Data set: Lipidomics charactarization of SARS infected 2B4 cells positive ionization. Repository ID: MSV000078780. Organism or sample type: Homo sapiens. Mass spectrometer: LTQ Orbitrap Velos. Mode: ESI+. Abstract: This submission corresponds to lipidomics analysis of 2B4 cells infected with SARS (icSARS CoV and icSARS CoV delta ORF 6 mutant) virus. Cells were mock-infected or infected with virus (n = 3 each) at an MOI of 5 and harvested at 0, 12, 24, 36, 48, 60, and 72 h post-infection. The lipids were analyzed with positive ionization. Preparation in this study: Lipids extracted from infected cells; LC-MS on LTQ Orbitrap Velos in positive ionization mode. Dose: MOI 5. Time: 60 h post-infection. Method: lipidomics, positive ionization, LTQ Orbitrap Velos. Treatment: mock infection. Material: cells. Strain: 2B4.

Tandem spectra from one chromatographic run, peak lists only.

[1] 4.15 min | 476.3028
     Ion m/z         Int.
-------------------------
     473.501            3
     468.269            3
     441.067            6
     352.166            3
     337.395            3
     262.077            4
     253.059            8
     249.871            4
     238.048           17
     222.915            3
     177.111           17
     175.095            4
     133.085          100
      91.057            6

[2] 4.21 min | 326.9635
     Ion m/z         Int.
-------------------------
     318.123            5
     309.156           36
     308.148            6
     291.055            4
     283.129           19
     265.118            7
     250.946           65
     239.090           27
     221.081           39
     195.150            3
     177.058           58
     174.940            7
     133.002          100
      89.044           27

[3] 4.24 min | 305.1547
     Ion m/z         Int.
-------------------------
     290.883            5
     287.090          100
     277.157            5
     269.274           20
     259.164           42
     257.271            6
     221.101            8
     217.243            7
     212.872            5
     191.068            6
     189.139            7
     185.089            7
     139.048            8
     122.053            6

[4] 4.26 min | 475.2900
     Ion m/z         Int.
-------------------------
     466.502            9
     465.684            3
     458.233           19
     457.280           15
     445.261            8
     440.298            5
     431.345            4
     419.218          100
     416.267            6
     415.217            5
     403.735            2
     396.425            2
     390.735            2
     363.173           13

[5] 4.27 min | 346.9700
     Ion m/z         Int.
-------------------------
     329.049           48
     325.753            4
     311.039           10
     308.247            4
     269.975           12
     254.045            5
     247.227            4
     207.770            4
     187.019            4
     151.073            5
     139.073            3
     109.047            8
     108.044          100
      99.939            4

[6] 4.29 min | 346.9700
     Ion m/z         Int.
-------------------------
     338.294           16
     331.052            4
     330.204            8
     329.078          100
     328.134            6
     319.244            6
     317.189            4
     311.143           12
     303.097            5
     301.294            4
     288.880            2
     287.072            4
     235.175            2
     108.052            8

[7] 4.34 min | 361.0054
     Ion m/z         Int.
-------------------------
     352.877            3
     351.894            6
     344.960            8
     344.093           13
     343.099          100
     339.887            3
     331.174            5
     326.937           45
     325.373            4
     319.311            5
     317.188            5
     301.220            9
     298.252            5
     261.104            3

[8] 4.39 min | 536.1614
     Ion m/z         Int.
-------------------------
     520.913            4
     415.033           34
     359.025           16
     344.973           23
     341.015            8
     326.963            4
     299.059          100
     281.049           67
     239.093            6
     225.041            3
     223.062           10
     221.082           11
     167.054           13
     149.044           44

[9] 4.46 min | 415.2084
     Ion m/z         Int.
-------------------------
     406.942            5
     406.156            7
     398.263            4
     397.153           15
     326.987            5
     300.997            3
     295.051           33
     279.061            3
     277.135            8
     247.076            3
     132.976            8
     127.049            7
     119.028          100
      91.107            3

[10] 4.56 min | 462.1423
     Ion m/z         Int.
-------------------------
     453.866            2
     453.155            5
     450.448            2
     446.261            2
     445.098          100
     444.151           26
     440.875            2
     432.482            6
     429.123            2
     427.307            2
     426.296            2
     418.194            4
     389.376            2
     386.056            2

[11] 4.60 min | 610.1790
     Ion m/z         Int.
-------------------------
     418.991           14
     400.982           19
     355.067           79
     344.974           15
     299.059           40
     285.007          100
     281.049           25
     268.976            7
     266.996            6
     239.093           26
     221.083           50
     167.054            9
     149.044           36
      91.057           13

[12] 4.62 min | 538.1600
     Ion m/z         Int.
-------------------------
     522.912           23
     521.913           28
     460.947           18
     417.031           60
     361.024           18
     346.971           35
     301.056          100
     300.060           39
     299.059           90
     283.046           68
     282.050           26
     281.049           55
     151.040           20
     149.044           69

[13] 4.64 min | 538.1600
     Ion m/z         Int.
-------------------------
     529.134            3
     522.976            2
     522.025            3
     521.150          100
     520.359           19
     519.392            3
     505.120           35
     504.171            2
     448.832            2
     433.273            2
     401.818            2
     283.006            9
     281.993            4
     281.031            8

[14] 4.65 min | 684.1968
     Ion m/z         Int.
-------------------------
     429.084           21
     400.985            9
     359.026          100
     355.066           45
     341.015           52
     306.849            7
     299.058           13
     285.007           18
     281.049           10
     239.093           14
     225.041           24
     221.082           32
     167.055            6
     149.044           25

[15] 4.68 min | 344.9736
     Ion m/z         Int.
-------------------------
     328.048          100
     327.076            2
     317.090            4
     311.021            2
     310.038           23
     306.852            2
     294.994            3
     270.956            9
     268.976           29
     239.081            7
     190.876            2
     151.072            2
     113.881            2
     108.044           63

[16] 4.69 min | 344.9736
     Ion m/z         Int.
-------------------------
     330.013            4
     329.145           12
     328.072          100
     327.218           17
     311.235            2
     310.124            2
     301.833            4
     300.155            2
     299.106            2
     289.774            2
     286.116            2
     257.075            1
     239.086            4
     108.047            6

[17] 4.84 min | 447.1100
     Ion m/z         Int.
-------------------------
     438.833            3
     438.138            4
     431.081          100
     430.182           12
     429.226           15
     428.244            4
     417.174            5
     411.215            2
     387.203            2
     343.096            3
     289.175            2
     174.901            4
     141.167            2
     119.083            2

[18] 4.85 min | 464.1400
     Ion m/z         Int.
-------------------------
     445.999           21
     434.454           10
     404.937           62
     365.220            9
     322.823          100
     306.847           14
     283.984            9
     282.734           13
     180.893           35
     179.808            9
     164.919           18

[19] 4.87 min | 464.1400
     Ion m/z         Int.
-------------------------
     458.094            7
     455.902           23
     455.150            9
     448.100            3
     447.181          100
     446.144           78
     434.160            6
     429.174           23
     428.155            4
     405.214            4
     404.202            9
     383.341            5
     282.116            4
     196.996            4

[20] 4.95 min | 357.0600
     Ion m/z         Int.
-------------------------
     357.062           20
     287.004          100
     286.008           13
     285.007           26
     270.972           10
     269.171            2
     268.994            7
     263.043            2
     164.920            2
     133.083            2
     119.083            2
     108.044           11
      93.053            2
      91.057           15

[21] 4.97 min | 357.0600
     Ion m/z         Int.
-------------------------
     348.689           22
     347.999           12
     341.140           12
     340.239           48
     339.258           95
     327.210           10
     321.227           11
     311.147           10
     295.139           13
     287.084            9
     268.972          100
     268.068           15
     267.055           24
     245.144           17

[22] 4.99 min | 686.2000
     Ion m/z         Int.
-------------------------
     676.950            4
     674.634            6
     669.398            8
     668.352           12
     607.950            4
     600.564            4
     431.058          100
     430.046           45
     429.160           40
     357.044           12
     355.093           11
     343.057            6
     342.046            4
     341.063            7

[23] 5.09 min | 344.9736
     Ion m/z         Int.
-------------------------
     329.011           20
     328.142           78
     327.126          100
     326.270           18
     317.223            2
     315.034            6
     309.213            4
     301.241            4
     300.158            4
     299.241            4
     285.161            3
     283.196            4
     241.179            5
     231.137            3

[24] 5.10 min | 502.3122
     Ion m/z         Int.
-------------------------
     466.669           17
     456.675          100
     438.659            3
     377.739            4
     367.743           24
     365.746            6
     306.849            4
     210.897            4
     189.879            5
     187.882            9
     171.869            4
     169.870            6
     133.085            9
     121.028            4

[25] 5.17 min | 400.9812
     Ion m/z         Int.
-------------------------
     386.056           14
     384.045           82
     383.020           56
     380.924          100
     359.983           37
     358.926           15
     340.864           76
     311.061           10
     307.856           39
     306.956           97
     301.235           10
     300.227           22
     299.198           13
     286.986           26

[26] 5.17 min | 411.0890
     Ion m/z         Int.
-------------------------
     394.080           17
     369.122           18
     365.744           23
     364.904           23
     334.862           14
     327.076           36
     317.857           51
     296.993           21
     293.933          100
     292.960           17
     270.919           17
     222.867           28
     205.956           32
     158.962           13

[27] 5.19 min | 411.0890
     Ion m/z         Int.
-------------------------
     402.228            6
     394.942            8
     393.880           74
     393.079           41
     387.878           12
     381.083           22
     370.908            9
     369.812          100
     350.823           20
     341.231            8
     335.021            6
     317.828            9
     316.908           33
     296.980           43

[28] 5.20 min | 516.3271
     Ion m/z         Int.
-------------------------
     493.839           20
     474.865           11
     469.872           15
     422.868            7
     399.852           19
     398.868           22
     393.897           11
     380.880           20
     375.886          100
     362.869            7
     357.876           38
     304.882           13
     281.901           19
     263.891           23

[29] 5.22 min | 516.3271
     Ion m/z         Int.
-------------------------
     499.829            8
     498.878            9
     498.023            1
     493.864            3
     492.811           15
     475.801           17
     474.873          100
     473.891            5
     455.852           13
     401.998            1

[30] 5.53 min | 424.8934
     Ion m/z         Int.
-------------------------
     408.030            3
     407.110           18
     406.195           15
     401.783            1
     395.302            2
     389.077            3
     387.913            2
     383.856            7
     382.198            2
     367.162            1
     365.059            2
     330.846            7
     311.014            5
     158.911          100

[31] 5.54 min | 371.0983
     Ion m/z         Int.
-------------------------
     355.067            9
     301.115           13
     299.060            9
     285.007          100
     281.048            5
     268.976           10
     266.996            6
     265.139            5
     195.097            8
     165.086            5
     163.071            6
     149.043            5
     133.085            7
      91.057           16

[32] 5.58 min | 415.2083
     Ion m/z         Int.
-------------------------
     406.386            5
     398.073            7
     397.195           11
     355.122            2
     300.934            3
     295.063           26
     279.154            4
     277.037            7
     247.147            3
     151.034            2
     133.099            6
     126.990            6
     119.043          100
      91.047            3

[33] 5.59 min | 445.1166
     Ion m/z         Int.
-------------------------
     398.853           72
     380.842           19
     359.025           86
     345.936           15
     341.015           49
     327.883           13
     304.866           26
     251.949           10
     233.938           13
     225.041           11
     167.054           10
     158.963          100
     149.044           35
     133.064            9

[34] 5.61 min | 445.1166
     Ion m/z         Int.
-------------------------
     436.816            7
     435.901            2
     429.078          100
     428.314            8
     427.193           13
     421.906            2
     415.210            2
     404.908            4
     403.848           19
     351.970            2
     350.927            5
     340.999            5
     331.020            2
     158.900            9

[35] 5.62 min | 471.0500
     Ion m/z         Int.
-------------------------
     357.061           41
     355.045           25
     339.050           15
     337.034           15
     336.981          100
     296.032           17
     267.030           20
     265.014           16
     240.999           76
     237.020           14
     222.989           67
     211.004           29
     192.979           31
     174.968           56

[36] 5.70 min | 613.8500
     Ion m/z         Int.
-------------------------
     604.938            3
     596.997           11
     596.072           11
     595.457            4
     590.824           18
     579.422            1
     572.809          100
     500.057            2
     499.001            1
     359.057            3
     358.047            7
     357.123            9
     356.037            5
     355.036            2

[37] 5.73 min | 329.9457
     Ion m/z         Int.
-------------------------
     321.208            9
     320.346            6
     312.965           23
     312.052          100
     311.231           32
     306.916            4
     301.324            3
     288.884           31
     283.245            4
     253.971            8
     251.965            3
     229.194            3
     225.137            3
     163.050            4

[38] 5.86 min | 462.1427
     Ion m/z         Int.
-------------------------
     444.023           88
     404.940           40
     402.960          100
     386.872           35
     385.923           15
     380.921           13
     368.864           13
     367.915           16
     362.905           52
     344.893           16
     309.947           16
     292.890           16
     291.936           72
     274.878           19

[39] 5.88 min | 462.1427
     Ion m/z         Int.
-------------------------
     453.093            4
     445.874            6
     445.051          100
     444.143           45
     438.922            7
     432.177            7
     427.234            8
     420.869           31
     402.852            5
     401.959            4
     385.772            5
     369.005            9
     367.898           32
     347.947            6

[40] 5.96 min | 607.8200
     Ion m/z         Int.
-------------------------
     599.442            2
     598.696            3
     591.382           14
     590.736          100
     589.255            6
     577.730            2
     573.229            2
     566.773            3
     564.180            1
     562.175            1
     547.155            1
     513.905            1
     494.105            3
     493.089            3

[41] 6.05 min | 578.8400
     Ion m/z         Int.
-------------------------
     570.892            9
     569.983           14
     562.943           13
     561.957           38
     561.120          100
     560.234           26
     551.014           13
     543.243           12
     537.948            9
     517.392            7
     484.838            9
     464.733           16
     442.988           10
     158.908           75

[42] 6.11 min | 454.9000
     Ion m/z         Int.
-------------------------
     448.780           11
     447.026           13
     446.211           23
     438.790           67
     436.404          100
     425.113           51
     414.072           19
     413.100            9
     412.136           11
     411.061           16
     409.433           10
     395.163           48
     360.851           67
     341.213           35

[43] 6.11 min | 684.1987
     Ion m/z         Int.
-------------------------
     438.873           10
     429.085           26
     400.979            9
     360.911            9
     359.025          100
     355.066           55
     341.014           56
     299.059           20
     285.007           18
     281.048           12
     239.093           19
     225.041           32
     221.082           28
     149.043           21

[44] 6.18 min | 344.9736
     Ion m/z         Int.
-------------------------
     344.971           15
     327.070          100
     288.287           17
     286.894           67
     275.118           15
     269.978           12
     268.883           63
     250.873           12
     231.004           26
     192.908           11
     174.897           58
     171.991           13
     156.887           23
     109.100           15

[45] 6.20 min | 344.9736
     Ion m/z         Int.
-------------------------
     328.939           14
     328.053           18
     327.064          100
     326.088           18
     317.085            4
     315.089            3
     309.190            4
     299.212            4
     289.072            5
     285.220            4
     268.945            3
     250.791           14
     248.993            3
     231.012            5

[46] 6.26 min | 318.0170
     Ion m/z         Int.
-------------------------
     301.070           21
     300.152          100
     283.098            4
     282.215            2
     276.996            5
     276.164            3
     274.184            3
     272.098            2
     256.078            3
     243.170            3
     203.930            3
     199.045            2
     157.097            5
     151.092            4

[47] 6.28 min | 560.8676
     Ion m/z         Int.
-------------------------
     552.851           11
     551.908           36
     544.121           24
     543.195           85
     542.341           34
     531.426           22
     525.225           20
     517.320           13
     516.460           11
     501.115           12
     466.989           18
     447.071           21
     424.907           23
     158.897          100

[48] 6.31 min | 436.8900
     Ion m/z         Int.
-------------------------
     428.897            4
     428.168            9
     419.990           11
     419.107           32
     418.279           11
     402.189            4
     401.088            4
     395.688            8
     393.111            4
     360.817           13
     343.932            4
     342.846          100
     324.921           19
     323.064           21

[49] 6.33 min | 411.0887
     Ion m/z         Int.
-------------------------
     402.719           10
     402.020           22
     394.057           48
     393.126          100
     388.461           17
     381.344            8
     369.976           34
     369.060           34
     367.228           13
     365.127            9
     351.173            9
     336.291            9
     297.085           48
     265.192            7

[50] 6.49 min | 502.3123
     Ion m/z         Int.
-------------------------
     484.103           43
     479.863           48
     456.888           41
     409.107           70
     385.890           43
     361.273           36
     334.769           33
     309.876           40
     296.890           35
     291.934           67
     290.939           50
     158.962           92
     133.085           62
     121.027          100

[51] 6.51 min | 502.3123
     Ion m/z         Int.
-------------------------
     493.805           23
     493.010           17
     490.680            7
     485.859           14
     485.145          100
     484.233           82
     479.865           15
     467.329           14
     461.842           61
     460.839           61
     415.157            8
     408.870            7
     388.044           11
     361.214           39

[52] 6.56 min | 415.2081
     Ion m/z         Int.
-------------------------
     406.692            2
     406.041            2
     398.899            2
     397.996            6
     397.151           20
     327.084            3
     295.104           25
     279.246            3
     277.124            8
     247.157            2
     133.048            5
     126.984            7
     119.018          100
      91.120            2

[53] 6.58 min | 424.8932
     Ion m/z         Int.
-------------------------
     415.972            8
     408.071            8
     407.131           42
     406.143           25
     397.160            3
     395.312            3
     389.199            7
     388.202            3
     383.974            9
     365.135            2
     349.119            3
     330.854            7
     311.009            7
     158.934          100

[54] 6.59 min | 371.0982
     Ion m/z         Int.
-------------------------
     355.067            8
     301.115            9
     299.059            9
     285.007          100
     268.976            7
     256.157            8
     255.154            7
     233.149            6
     195.097           11
     166.091           21
     165.087           57
     149.043            6
     130.086            7
      91.057           17

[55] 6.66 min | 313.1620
     Ion m/z         Int.
-------------------------
     296.135            5
     295.095           60
     285.121            5
     271.189            8
     269.196            3
     267.121            6
     257.177            3
     255.123           17
     253.069            3
     239.168            5
     237.143            5
     225.155            3
     205.149            4
     195.100          100

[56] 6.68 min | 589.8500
     Ion m/z         Int.
-------------------------
     581.339            2
     580.519            3
     573.440           11
     572.766          100
     571.178            4
     568.294            1
     559.552            1
     555.312            2
     548.193            1
     546.549            1
     536.611            1
     476.012            2
     475.352            1

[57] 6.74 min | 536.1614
     Ion m/z         Int.
-------------------------
     520.915           14
     415.033           36
     395.854            4
     359.026           15
     344.974           24
     341.015            7
     326.963            4
     299.060          100
     281.049           68
     239.093            6
     223.062            8
     221.083           11
     167.054           13
     149.044           45

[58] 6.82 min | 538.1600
     Ion m/z         Int.
-------------------------
     522.912           50
     521.913           73
     520.021           41
     460.947           88
     417.031           82
     378.884           44
     346.971           33
     301.057           92
     300.060           50
     299.059          100
     283.046           69
     282.049           31
     281.049           71
     149.044           83

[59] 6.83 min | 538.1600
     Ion m/z         Int.
-------------------------
     529.047            4
     521.950            6
     521.143          100
     520.174           34
     519.452            5
     514.839            4
     505.109           31
     497.857           11
     496.856           23
     495.945            2
     477.825           14
     283.057            8
     282.126            3
     281.014            6

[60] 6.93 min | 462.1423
     Ion m/z         Int.
-------------------------
     462.136           29
     453.836            5
     453.179            7
     445.115          100
     444.078           51
     438.911            5
     432.182            8
     427.168           25
     420.850           14
     418.466            3
     403.071            5
     402.234            6
     367.949           10
     348.123            4

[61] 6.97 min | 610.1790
     Ion m/z         Int.
-------------------------
     425.320            3
     418.990            6
     415.032            7
     400.981           10
     355.067          100
     344.974            6
     299.059           18
     285.007           32
     281.049           13
     239.093           13
     221.082           29
     167.054            3
     149.043           14
      91.057            3

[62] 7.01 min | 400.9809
     Ion m/z         Int.
-------------------------
     392.843            7
     385.984           21
     384.152           21
     383.190          100
     382.288           14
     371.212           29
     365.257           11
     359.956            7
     355.191           17
     341.230            8
     300.144           13
     287.180            8
     227.243            7
     213.100            7

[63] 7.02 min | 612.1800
     Ion m/z         Int.
-------------------------
     417.031           12
     357.065          100
     356.067           34
     355.067           68
     301.058           16
     299.057           15
     287.005           24
     286.007           12
     285.007           26
     283.046           11
     239.093           14
     221.082           29
     158.963           11
     149.044           24

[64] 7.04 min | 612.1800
     Ion m/z         Int.
-------------------------
     600.753            7
     595.937            9
     595.096           37
     594.245           21
     593.400            7
     579.184           10
     570.860           14
     568.158           13
     499.161            7
     498.062            8
     373.202            6
     357.022          100
     356.103           31
     355.034           41

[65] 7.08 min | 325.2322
     Ion m/z         Int.
-------------------------
     308.184            4
     307.169           18
     290.184            2
     289.186            2
     279.208            6
     269.060            3
     265.182            2
     255.089          100
     233.128            4
     230.944            3
     211.071           35
     209.037           10
     165.065            7
     151.039            2

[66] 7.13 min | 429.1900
     Ion m/z         Int.
-------------------------
     420.353            3
     412.207            7
     411.155           29
     359.033            8
     341.970            5
     340.994          100
     319.852            4
     318.888           67
     314.995            6
     309.073            5
     279.066            9
     208.956            5
     133.089            3
     119.033           51

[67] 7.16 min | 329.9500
     Ion m/z         Int.
-------------------------
     313.094           54
     312.123          100
     311.218           75
     299.244            9
     295.181            6
     288.899           30
     285.059            5
     283.082            8
     269.198            8
     254.050           11
     253.135            7
     252.014            5
     229.128            7
     215.064            7

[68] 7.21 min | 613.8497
     Ion m/z         Int.
-------------------------
     605.784            6
     604.848            9
     597.077           27
     596.138           83
     595.426           30
     590.875           16
     572.798          100
     500.219           14
     499.201            7
     359.083            8
     358.139           21
     357.037           37
     356.164           19
     355.050            8

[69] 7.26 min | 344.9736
     Ion m/z         Int.
-------------------------
     329.042           10
     328.152           16
     327.091          100
     326.108           16
     315.041            6
     313.155            3
     309.002            5
     303.123            4
     301.222            4
     299.256            5
     289.188            3
     288.216            5
     285.082            5
     231.074            2

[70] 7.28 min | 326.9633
     Ion m/z         Int.
-------------------------
     310.125            9
     309.111           73
     308.208           11
     283.120            8
     281.236            7
     269.165            7
     256.114           27
     255.097           11
     253.082            9
     250.983          100
     233.108            8
     212.062            7
     211.142            7
     174.963            8

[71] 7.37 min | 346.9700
     Ion m/z         Int.
-------------------------
     329.114            5
     329.067            5
     329.046           12
     307.779            4
     283.896            3
     273.119            7
     271.965            4
     254.043           11
     247.238            3
     239.079            6
     158.963            6
     121.028            5
     109.047            5
     108.044          100

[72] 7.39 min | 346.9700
     Ion m/z         Int.
-------------------------
     330.161           11
     329.141          100
     328.202           11
     319.191            6
     317.089            5
     311.240            9
     305.235            6
     303.175            8
     301.081           11
     287.184            6
     285.170            5
     273.187           11
     235.037            5
     108.093            8

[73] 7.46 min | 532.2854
     Ion m/z         Int.
-------------------------
     524.502           14
     523.398           39
     515.963           15
     515.126          100
     514.150           76
     504.146           24
     502.239           60
     501.250           16
     497.334           26
     496.655           14
     491.729           12
     488.247           13
     472.138           19
     445.209           22

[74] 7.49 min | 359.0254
     Ion m/z         Int.
-------------------------
     342.064           12
     341.129           91
     340.250           10
     327.115           10
     315.213            9
     313.068           10
     276.994          100
     267.029           21
     251.060           35
     249.028           11
     238.011           30
     224.056           10
     221.151           13
     126.994            9

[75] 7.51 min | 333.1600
     Ion m/z         Int.
-------------------------
     316.099          100
     315.089           53
     305.173            7
     297.217            4
     291.168            4
     290.170            5
     289.076            5
     287.138           15
     273.012            7
     263.136            5
     254.858            5
     239.125            5
     213.112           29
     196.114           12

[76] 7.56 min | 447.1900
     Ion m/z         Int.
-------------------------
     438.976            5
     438.118            9
     431.076          100
     430.119           24
     429.204           74
     417.174           10
     411.192           13
     405.870            5
     401.167            9
     343.077            6
     307.187            5
     289.133            5
     120.122            8
     119.046           19

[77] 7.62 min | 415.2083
     Ion m/z         Int.
-------------------------
     406.000            2
     398.056            3
     397.147           19
     295.077           28
     279.109            4
     277.046            8
     259.142            2
     247.033            3
     227.199            3
     151.040            2
     133.014            6
     126.993            7
     119.045          100
      91.057            3

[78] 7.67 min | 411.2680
     Ion m/z         Int.
-------------------------
     393.967           24
     393.152          100
     383.259            7
     379.117            7
     375.173            6
     370.014            9
     369.114           16
     367.233           15
     365.193           48
     351.141            8
     317.110            7
     267.071            7
     265.110           15
     132.996           10

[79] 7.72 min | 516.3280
     Ion m/z         Int.
-------------------------
     507.898           27
     506.887           15
     499.217           96
     498.287          100
     493.826           15
     486.295           13
     481.156           36
     480.146           10
     475.836           24
     474.853           50
     460.340           18
     456.261           15
     455.459           16
     401.943           11

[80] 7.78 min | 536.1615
     Ion m/z         Int.
-------------------------
     520.914           32
     460.948            4
     415.033           37
     359.026           14
     344.974           24
     341.015            9
     326.963            4
     299.060          100
     281.049           67
     239.093            4
     223.062            9
     221.083           12
     167.054           14
     149.044           45

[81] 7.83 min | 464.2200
     Ion m/z         Int.
-------------------------
     446.001           21
     404.937           67
     368.185           13
     339.265          100
     321.253           17
     215.177           24
     208.062           43
     201.163           28
     175.147           19
     161.130           17
     133.084           18
     126.021           68
     119.084           13
     103.039           12

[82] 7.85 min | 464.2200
     Ion m/z         Int.
-------------------------
     447.192           83
     446.237          100
     429.288           12
     422.852           11
     418.227            5
     408.234           10
     404.096           13
     382.292           14
     339.214           73
     328.167            7
     321.333           12
     314.035            6
     302.247            6
     201.226            5

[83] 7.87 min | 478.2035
     Ion m/z         Int.
-------------------------
     469.074           12
     462.045            9
     461.143           76
     460.123          100
     454.862            6
     448.194           20
     447.237            8
     443.201           23
     442.348            6
     436.899           43
     432.164            5
     418.256            8
     401.153            6
     363.992            6

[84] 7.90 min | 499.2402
     Ion m/z         Int.
-------------------------
     490.348           19
     482.189           35
     481.216          100
     480.307            9
     469.300           15
     464.242           12
     463.106           11
     457.948            8
     453.297           10
     443.231           15
     439.061           11
     431.190           80
     401.217            9
     191.049           21

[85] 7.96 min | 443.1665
     Ion m/z         Int.
-------------------------
     426.188            8
     425.162           59
     424.453            4
     413.167           22
     401.972            7
     383.174            5
     309.032          100
     293.033           11
     291.035           24
     279.082            9
     162.960           10
     158.891            9
     132.994            7
     119.016           43

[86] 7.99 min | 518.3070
     Ion m/z         Int.
-------------------------
     510.293           12
     509.479           29
     506.931           18
     501.208          100
     500.285           86
     496.196            8
     488.294           18
     483.270           25
     477.923           19
     477.057           14
     455.069           12
     442.268           38
     431.268           22
     377.265           25

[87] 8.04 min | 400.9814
     Ion m/z         Int.
-------------------------
     385.933           22
     384.125           19
     383.193           88
     382.272           18
     371.209           17
     365.260           16
     357.168           10
     355.156           10
     331.130           30
     318.965          100
     300.188           10
     281.171           14
     265.037           13
     236.910           10

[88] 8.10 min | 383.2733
     Ion m/z         Int.
-------------------------
     366.251            1
     365.215            5
     337.226            5
     313.159           50
     291.197            2
     279.170            1
     269.758            7
     269.153          100
     255.229            1
     247.192           12
     209.089           26
     165.082           31

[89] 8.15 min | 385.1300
     Ion m/z         Int.
-------------------------
     314.197            5
     270.173           36
     269.170           24
     263.042            7
     248.168            8
     247.165            5
     220.971           56
     210.117            9
     209.113           12
     202.961           26
     181.118            5
     166.091           42
     166.080            7
     165.087          100

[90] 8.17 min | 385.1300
     Ion m/z         Int.
-------------------------
     367.148            5
     314.143            6
     313.104            2
     302.982          100
     285.042            1
     271.113            2
     270.109           11
     269.122            6
     248.069            1
     220.905           11
     210.035            2
     209.066            3
     166.014            2
     165.018            3

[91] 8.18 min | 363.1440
     Ion m/z         Int.
-------------------------
     346.972            4
     345.145            4
     345.106            5
     344.974           70
     335.106            4
     326.964           11
     317.209            8
     317.111            4
     307.107           70
     293.169           15
     269.076            6
     251.045          100
     233.149           15
     151.072           14
